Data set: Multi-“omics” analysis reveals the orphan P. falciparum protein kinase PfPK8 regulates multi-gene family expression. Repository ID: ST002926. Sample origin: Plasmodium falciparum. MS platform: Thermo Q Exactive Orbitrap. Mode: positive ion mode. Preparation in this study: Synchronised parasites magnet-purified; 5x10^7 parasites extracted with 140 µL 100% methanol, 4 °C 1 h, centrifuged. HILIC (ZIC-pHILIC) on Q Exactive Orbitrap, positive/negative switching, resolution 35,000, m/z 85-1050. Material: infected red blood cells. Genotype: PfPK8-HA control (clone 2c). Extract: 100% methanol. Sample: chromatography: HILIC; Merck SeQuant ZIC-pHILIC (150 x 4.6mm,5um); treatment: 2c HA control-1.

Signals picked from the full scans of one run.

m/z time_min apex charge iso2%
686.571 5.22 8.0e5 - -
89.842 5.22 6.0e5 - -
798.599 5.24 7.8e5 - -
342.309 5.24 7.5e5 - -
124.087 5.24 3.6e5 - -
348.773 5.25 9.6e5 - -
146.081 5.25 8.3e5 - -
688.587 5.25 7.3e5 - -
298.311 5.25 6.5e5 - -
250.188 5.25 1.9e5 - -
608.525 5.27 1.2e6 1 -
86.066 5.27 9.7e5 - -
166.050 5.27 6.1e5 - -
350.317 5.27 5.5e5 - -
85.842 5.27 2.6e5 - -
658.540 5.28 9.3e5 - -
280.263 5.28 8.0e5 - -
782.496 5.28 3.5e5 - -
339.290 5.30 1.1e6 - -
777.616 5.30 8.6e5 - -
765.608 5.32 2.4e5 - -
788.769 5.33 9.5e5 - -
645.207 5.33 2.6e5 - -
381.297 5.33 2.3e5 - -
89.842 5.35 6.5e5 - -
603.535 5.35 4.5e5 - -
197.152 5.35 2.6e5 - -
585.528 5.35 2.4e5 - -
632.525 5.36 1.0e6 - -
802.630 5.36 9.8e5 - -
87.511 5.38 1.3e6 - -
792.560 5.38 7.8e5 - -
636.404 5.38 7.7e5 - -
314.278 5.38 7.3e5 - -
642.596 5.38 7.1e5 - -
434.245 5.38 2.6e5 - -
383.330 5.38 2.1e5 - -
86.066 5.39 8.8e5 - -
729.526 5.39 5.9e5 - -
179.107 5.39 5.3e5 - -
